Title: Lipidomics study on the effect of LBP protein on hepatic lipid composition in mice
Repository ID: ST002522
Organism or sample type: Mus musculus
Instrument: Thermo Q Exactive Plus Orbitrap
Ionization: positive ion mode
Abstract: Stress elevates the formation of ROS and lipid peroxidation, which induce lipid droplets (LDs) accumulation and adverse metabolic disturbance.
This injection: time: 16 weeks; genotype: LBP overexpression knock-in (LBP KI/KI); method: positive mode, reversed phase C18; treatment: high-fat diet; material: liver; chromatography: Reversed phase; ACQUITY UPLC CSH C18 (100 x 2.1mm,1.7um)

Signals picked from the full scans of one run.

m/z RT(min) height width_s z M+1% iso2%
909.698 15.28 6.6e4 15 - - -
522.564 15.30 7.1e5 5 - - -
985.715 15.35 6.5e5 7 1 65 -
1491.013 15.35 1.3e5 8 1 108 -
793.636 15.35 1.1e5 7 - - -
930.795 15.35 8.1e4 8 - - -
345.941 15.35 7.1e4 166 - - -
911.660 15.35 6.8e4 12 - - -
1440.997 15.37 4.2e5 8 1 85 40
897.756 15.37 3.9e5 8 1 59 -
980.760 15.37 3.5e5 8 1 73 23
1445.952 15.37 2.2e5 7 1 91 46
963.733 15.37 2.0e5 7 1 67 -
945.699 15.37 1.2e5 7 - - -
788.679 15.37 1.1e5 11 - - -
476.309 15.37 7.1e4 189 - - -
913.750 15.40 1.6e5 8 - - -
940.744 15.40 1.0e5 7 - - -
369.353 15.40 7.5e4 23 - - -
253.254 15.40 7.2e4 185 - - -
300.263 15.40 6.0e4 33 - - -
1493.946 15.42 1.1e6 8 1 97 45
690.788 15.42 4.0e5 5 1 42 -
1487.935 15.42 2.1e5 8 1 105 -
573.491 15.42 2.0e5 12 1 50 -
920.828 15.42 1.9e5 5 - - -
1509.916 15.42 1.8e5 5 1 98 -
819.651 15.42 1.5e5 22 - - -
1503.904 15.42 1.4e5 5 - - -
1008.788 15.42 1.4e5 8 1 64 -
1494.451 15.42 1.3e5 5 - - -
1516.435 15.42 1.2e5 5 - - -
1513.933 15.42 9.2e4 10 - - -
915.787 15.42 9.0e4 18 - - -
924.775 15.42 9.0e4 11 - - -
313.202 15.42 8.0e4 246 - - -
544.424 15.42 7.3e4 58 - - -
296.260 15.42 6.8e4 178 - - -
258.208 15.42 6.7e4 116 - - -
282.252 15.42 6.0e4 26 - - -
866.727 15.44 1.3e6 17 1 66 -
943.760 15.44 1.1e6 10 - - -
916.743 15.44 8.4e5 18 1 57 -
840.711 15.44 6.3e5 24 1 61 -
966.759 15.44 5.4e5 5 1 70 -
1515.931 15.44 4.9e5 8 1 99 47
365.107 15.44 4.3e5 70 - - -
971.791 15.44 4.0e5 8 - - -
814.696 15.44 3.3e5 10 1 67 -
890.727 15.44 3.2e5 12 1 70 -
908.795 15.44 3.1e5 10 1 55 -
936.822 15.44 2.1e5 5 - - -
1505.938 15.44 1.8e5 5 - - -
869.741 15.44 1.7e5 10 - - -
1497.048 15.44 1.6e5 8 - - -
864.712 15.44 1.6e5 7 1 66 -
1525.885 15.44 1.4e5 5 - - -
708.515 15.44 1.3e5 39 - - -
908.868 15.44 1.3e5 12 - - -
617.516 15.44 1.2e5 5 - - -
235.170 15.44 1.1e5 264 - - -
658.514 15.44 1.0e5 72 - - -
367.249 15.44 1.0e5 20 - - -
906.852 15.44 1.0e5 10 - - -
270.244 15.44 1.0e5 135 - - -
292.228 15.44 8.9e4 194 - - -
295.264 15.44 8.8e4 121 - - -
300.218 15.44 8.4e4 128 - - -
275.279 15.44 7.8e4 37 - - -
488.361 15.44 7.8e4 181 - - -
520.335 15.44 7.4e4 21 - - -
239.150 15.44 7.3e4 248 - - -
219.212 15.44 7.2e4 174 - - -
681.489 15.44 7.0e4 25 - - -
236.168 15.44 7.0e4 13 - - -
432.334 15.44 6.7e4 175 - - -
230.140 15.44 6.4e4 175 - - -
766.585 15.44 6.4e4 23 - - -
1020.804 15.46 1.8e5 6 - - -
712.648 15.46 1.8e5 18 - - -
766.693 15.46 1.5e5 7 - - -
972.718 15.46 1.3e5 15 - - -
281.176 15.46 1.3e5 323 - - -
302.306 15.46 7.8e4 47 - - -
205.123 15.46 7.6e4 55 - - -
201.113 15.46 7.0e4 22 - - -
503.416 15.46 6.8e4 67 - - -
578.525 15.46 6.7e4 11 - - -
272.231 15.46 6.4e4 14 - - -
339.255 15.46 6.3e4 187 - - -
216.160 15.46 6.1e4 37 - - -
938.784 15.49 5.0e5 6 1 85 -
992.775 15.49 3.9e5 7 1 93 59
738.664 15.49 3.8e5 8 1 47 27
997.731 15.49 3.1e5 7 1 66 -
692.601 15.49 2.1e5 7 - - -
966.812 15.49 2.0e5 6 1 66 -
743.620 15.49 2.0e5 7 - - -
634.544 15.49 9.1e4 10 - - -
260.150 15.49 8.4e4 30 - - -
666.586 15.51 2.2e5 6 - - -
861.639 15.51 1.0e5 21 1 65 -
914.786 15.51 8.3e4 33 - - -
584.476 15.51 7.2e4 87 - - -
408.370 15.51 6.0e4 8 - - -
625.523 15.53 7.2e5 6 1 39 -
1497.981 15.53 6.9e5 7 1 90 50
1475.999 15.53 4.6e5 7 1 84 40
764.680 15.53 4.2e5 7 1 55 -
1519.961 15.53 3.1e5 7 1 78 52
769.636 15.53 2.3e5 6 1 67 -
1541.946 15.53 1.6e5 6 1 106 -
792.709 15.53 1.4e5 10 - - -
573.903 15.53 8.1e4 19 - - -
962.782 15.53 7.5e4 7 - - -
887.656 15.56 2.4e5 15 1 60 -
927.720 15.56 8.0e4 11 - - -
537.168 15.56 6.2e4 8 - - -
871.682 15.58 8.0e5 24 1 66 -
921.698 15.58 5.9e5 7 1 73 -
971.716 15.58 1.9e5 24 - - -
937.672 15.58 1.8e5 8 1 71 -
883.777 15.58 1.1e5 59 - - -
253.145 15.58 7.8e4 295 - - -
1155.331 15.60 8.1e5 6 1 112 -
1170.347 15.60 4.4e5 6 1 101 84
1169.347 15.60 2.6e5 6 - - -
345.899 15.60 1.3e5 206 - - -
350.255 15.60 7.2e4 22 - - -
820.654 15.60 6.6e4 22 - - -
312.889 15.60 6.4e4 10 - - -
360.992 15.60 6.1e4 10 - - -
890.727 15.63 4.8e5 6 1 64 -
895.682 15.63 4.1e5 6 1 67 -
769.598 15.63 1.2e5 10 - - -
278.894 15.63 1.1e5 14 - - -
1519.040 15.63 9.7e4 10 - - -
845.666 15.65 3.6e5 25 1 63 -
308.860 15.65 1.0e5 187 - - -
940.800 15.65 8.8e4 6 - - -
218.921 15.65 6.6e4 15 - - -
214.254 15.65 6.0e4 10 - - -
795.651 15.67 2.4e5 14 1 60 -
871.737 15.67 1.9e5 6 1 61 -
311.128 15.67 1.4e5 145 - - -
867.786 15.67 1.3e5 18 - - -
837.640 15.67 1.1e5 8 - - -
424.898 15.67 9.5e4 13 - - -
823.673 15.67 7.9e4 11 - - -
345.940 15.67 7.3e4 10 - - -
440.871 15.67 6.9e4 7 - - -
982.281 15.67 6.7e4 11 - - -
968.774 15.70 1.4e6 10 1 76 -
973.730 15.70 1.2e6 7 1 69 -
989.704 15.70 3.6e5 6 1 74 -
294.867 15.70 1.1e5 13 - - -
208.134 15.70 8.0e4 80 - - -
896.741 15.72 7.7e5 6 - - -
790.695 15.72 3.0e5 21 - - -
932.812 15.72 2.2e5 6 - - -
1447.966 15.72 2.0e5 8 1 99 -
864.767 15.72 1.4e5 11 - - -
439.382 15.72 7.1e4 8 - - -
890.784 15.74 1.2e6 7 1 58 -
1443.011 15.74 4.9e5 8 1 80 44
918.810 15.74 4.9e5 6 1 54 -
917.800 15.74 3.1e5 8 - - -
963.688 15.74 2.8e5 6 1 76 -
931.812 15.74 2.2e5 7 - - -
960.863 15.74 2.1e5 6 - - -
944.829 15.74 1.2e5 6 - - -
223.134 15.74 1.0e5 272 - - -
358.260 15.74 9.1e4 17 - - -
344.244 15.74 8.7e4 17 - - -
446.350 15.74 7.0e4 47 - - -
260.150 15.74 7.0e4 8 - - -
432.334 15.74 6.9e4 10 - - -
1452.000 15.77 1.4e6 7 1 96 50
947.714 15.77 1.3e6 7 1 72 -
1495.961 15.77 7.5e5 7 1 93 -
913.672 15.77 6.7e5 15 1 57 -
1517.945 15.77 3.9e5 7 1 80 54
916.799 15.77 3.0e5 11 - - -
962.822 15.77 2.4e5 8 1 62 -
977.838 15.77 1.4e5 13 - - -
369.353 15.77 1.2e5 20 - - -
883.757 15.77 1.1e5 7 - - -
854.727 15.77 1.0e5 17 - - -
385.296 15.77 1.0e5 275 - - -
338.343 15.77 7.9e4 40 - - -
627.538 15.79 4.7e5 7 - - -
791.699 15.79 2.2e5 23 - - -
854.811 15.79 1.9e5 24 - - -
933.771 15.79 1.8e5 10 - - -
874.783 15.79 1.3e5 8 - - -
397.312 15.79 1.2e5 53 - - -
877.808 15.79 1.2e5 14 - - -
255.124 15.79 1.1e5 36 - - -
367.250 15.79 1.0e5 12 - - -
237.150 15.79 9.1e4 158 - - -
882.842 15.79 8.9e4 15 - - -
273.135 15.79 7.9e4 237 - - -
202.108 15.79 7.9e4 14 - - -
1495.043 15.81 1.5e6 8 1 81 44
939.687 15.81 1.4e6 15 1 65 -
988.839 15.81 5.1e5 10 1 68 -
1002.854 15.81 4.9e5 14 1 74 -
1499.995 15.81 4.5e5 11 1 93 49
886.753 15.81 3.6e5 6 1 61 -
910.764 15.81 2.9e5 13 - - -
960.787 15.81 2.6e5 10 - - -
959.785 15.81 2.3e5 8 - - -
1521.976 15.81 2.0e5 7 1 96 -
914.784 15.81 1.8e5 8 - - -
229.686 15.81 1.6e5 11 - - -
239.226 15.81 1.2e5 84 - - -
331.285 15.81 1.0e5 23 - - -
261.067 15.81 1.0e5 14 - - -
228.197 15.81 9.2e4 75 - - -
221.118 15.81 8.5e4 137 - - -
323.187 15.81 8.0e4 193 - - -
283.155 15.81 7.9e4 137 - - -
879.824 15.84 2.0e5 29 - - -
975.814 15.84 1.8e5 13 - - -
751.566 15.84 1.6e5 69 - - -
476.360 15.84 1.4e5 15 - - -
937.786 15.84 1.2e5 6 - - -
614.487 15.84 1.2e5 64 - - -
540.450 15.84 1.1e5 145 - - -
299.186 15.84 1.0e5 56 - - -
230.176 15.84 9.6e4 23 - - -
262.051 15.84 9.5e4 50 - - -
230.925 15.84 8.3e4 9 - - -
275.279 15.84 7.6e4 7 - - -
973.807 15.86 1.1e6 10 - - -
965.704 15.86 1.1e6 10 1 68 -
1014.853 15.86 2.9e5 11 - - -
625.523 15.86 2.7e5 8 - - -
765.581 15.86 2.0e5 66 - - -
366.200 15.86 1.4e5 55 - - -
327.218 15.86 1.3e5 177 - - -
268.200 15.86 1.2e5 18 - - -
294.216 15.86 1.0e5 28 - - -
295.191 15.86 1.0e5 45 - - -
239.150 15.86 8.3e4 11 - - -
835.682 15.88 1.4e5 10 - - -
219.212 15.88 9.9e4 22 - - -
228.270 15.88 9.2e4 202 - - -
816.711 15.91 1.0e6 21 1 61 -
821.666 15.91 6.2e5 9 1 49 -
830.728 15.91 3.5e5 20 1 53 -
863.698 15.91 2.0e5 7 - - -
331.162 15.91 1.7e5 69 - - -
380.215 15.91 1.5e5 85 - - -
277.911 15.91 1.3e5 158 - - -
255.197 15.91 1.1e5 316 - - -
759.226 15.91 1.1e5 20 - - -
938.777 15.91 9.1e4 10 - - -
995.792 15.93 1.3e6 6 - - -
994.790 15.93 1.3e6 6 - - -
989.704 15.93 1.3e6 6 1 75 42
1230.352 15.93 1.0e6 6 1 95 70
1229.351 15.93 7.6e5 6 - - -
999.746 15.93 5.8e5 6 1 72 -
1022.816 15.93 1.7e5 10 - - -
241.217 15.93 1.5e5 177 - - -
474.381 15.93 1.5e5 334 - - -
399.328 15.93 1.2e5 331 - - -
297.207 15.93 1.2e5 43 - - -
265.004 15.93 1.1e5 43 - - -
283.176 15.93 8.5e4 13 - - -
1054.302 15.93 8.1e4 10 - - -
889.672 15.96 1.6e6 15 1 59 31
938.824 15.96 8.6e5 7 1 63 -
898.778 15.96 8.6e5 20 - - -
217.182 15.96 2.3e5 14 - - -
468.392 15.96 2.1e5 27 - - -
913.809 15.96 2.0e5 10 - - -
317.146 15.96 1.5e5 69 - - -
584.476 15.96 1.3e5 11 - - -
217.189 15.96 1.2e5 11 - - -
217.433 15.96 1.2e5 14 - - -
339.254 15.96 1.2e5 11 - - -
218.421 15.96 1.0e5 13 - - -
394.354 15.96 1.0e5 66 - - -
232.117 15.96 9.6e4 13 - - -
877.713 15.96 9.3e4 7 - - -
863.656 15.98 6.8e5 6 1 60 -
872.758 15.98 3.9e5 8 - - -
769.599 15.98 3.3e5 13 - - -
927.819 15.98 2.1e5 7 - - -
295.958 15.98 2.0e5 214 - - -
600.522 15.98 1.7e5 8 - - -
804.711 15.98 1.2e5 5 - - -
579.537 15.98 1.2e5 32 - - -
295.264 15.98 1.1e5 10 - - -
265.253 15.98 1.1e5 13 - - -
225.222 15.98 9.5e4 11 - - -
308.859 15.98 8.5e4 11 - - -
928.734 16.00 1.0e6 15 1 44 -
766.695 16.00 9.4e5 5 1 46 -
271.228 16.00 4.4e5 138 - - -
771.651 16.00 3.9e5 5 - - -
954.750 16.00 3.5e5 8 - - -
740.679 16.00 3.3e5 7 - - -
811.644 16.00 2.2e5 7 - - -
280.236 16.00 2.0e5 302 - - -
209.118 16.00 1.8e5 27 - - -
316.286 16.00 1.4e5 60 - - -
993.858 16.00 1.3e5 10 - - -
797.629 16.00 9.8e4 11 - - -
478.391 16.00 9.1e4 9 - - -
906.758 16.02 1.4e6 5 1 61 -
718.820 16.02 1.1e6 5 1 63 -
911.714 16.02 6.5e5 7 1 84 -
861.698 16.02 4.5e5 15 1 59 -
888.719 16.02 2.9e5 8 - - -
829.728 16.02 2.0e5 54 - - -
263.201 16.02 1.1e5 28 - - -
797.666 16.05 1.1e6 7 1 51 -
856.743 16.05 8.8e5 18 1 76 -
932.773 16.05 7.0e5 9 1 75 -
1497.973 16.05 3.4e5 7 1 93 -
771.614 16.05 3.2e5 10 1 48 -
962.807 16.05 2.7e5 9 - - -
1519.958 16.05 2.1e5 8 - - -
961.801 16.05 2.1e5 10 - - -
265.181 16.05 1.9e5 340 - - -
960.798 16.05 1.7e5 6 - - -
401.343 16.05 1.4e5 94 - - -
275.119 16.05 1.2e5 65 - - -
892.799 16.07 9.2e5 7 1 67 -
1475.996 16.07 9.1e5 7 1 99 45
1454.014 16.07 6.7e5 8 1 92 -
839.656 16.07 6.5e5 9 - - -
1445.027 16.07 5.8e5 9 1 87 -
888.807 16.07 4.6e5 7 1 52 -
902.816 16.07 4.3e5 14 1 61 -
881.839 16.07 3.1e5 29 - - -
1449.980 16.07 2.7e5 9 - - -
1480.027 16.07 2.5e5 7 - - -
255.233 16.07 2.5e5 202 - - -
285.244 16.07 1.8e5 128 - - -
225.149 16.07 1.4e5 25 - - -
502.376 16.07 1.4e5 28 - - -
228.197 16.07 1.1e5 8 - - -
998.819 16.09 1.6e6 7 1 71 -
964.837 16.09 1.3e6 12 1 77 -
694.617 16.09 1.2e6 5 1 58 -
979.855 16.09 1.1e6 14 - - -
1497.058 16.09 7.3e5 7 1 111 46
991.720 16.09 6.4e5 5 1 54 -
1726.423 16.09 4.5e5 8 1 120 -
223.937 16.09 4.3e5 11 - - -
1776.436 16.09 4.2e5 8 1 70 -
223.693 16.09 3.9e5 11 - - -
1502.011 16.09 3.3e5 8 1 75 -
919.817 16.09 2.9e5 9 - - -
994.725 16.09 2.6e5 6 - - -
490.376 16.09 2.0e5 19 - - -
547.474 16.09 2.0e5 8 - - -
224.925 16.09 1.7e5 12 - - -
516.428 16.09 1.7e5 150 - - -
958.675 16.09 1.5e5 18 - - -
253.181 16.09 1.4e5 40 - - -
235.170 16.09 1.4e5 11 - - -
965.704 16.12 1.1e6 8 1 93 -
1028.869 16.12 7.9e5 4 - - -
211.182 16.12 7.8e5 8 - - -
875.787 16.12 5.3e5 7 - - -
211.433 16.12 4.4e5 11 - - -
1676.406 16.12 4.2e5 6 - - -
211.188 16.12 4.1e5 13 - - -
1678.411 16.12 3.4e5 5 - - -
866.783 16.12 3.3e5 5 - - -
211.439 16.12 2.7e5 8 - - -
358.369 16.12 2.2e5 83 - - -
862.753 16.12 2.0e5 5 - - -
344.229 16.12 1.8e5 26 - - -
390.323 16.12 1.8e5 18 - - -
229.108 16.12 1.7e5 8 - - -
280.264 16.12 1.7e5 39 - - -
388.255 16.12 1.7e5 29 - - -
343.249 16.12 1.6e5 31 - - -
424.365 16.12 1.6e5 50 - - -
329.234 16.12 1.6e5 62 - - -
540.450 16.12 1.5e5 9 - - -
432.282 16.12 1.5e5 26 - - -
245.227 16.12 1.5e5 55 - - -
201.113 16.12 1.4e5 23 - - -
279.160 16.14 3.5e5 178 - - -
212.421 16.14 2.0e5 6 - - -
241.144 16.14 1.6e5 101 - - -
239.201 16.14 1.5e5 37 - - -
269.176 16.14 1.3e5 8 - - -
1702.420 16.16 1.0e6 8 1 99 67
599.506 16.16 9.7e5 11 - - -
573.490 16.16 8.1e5 14 1 37 -
933.671 16.16 5.5e5 15 1 72 45
750.562 16.16 3.5e5 34 - - -
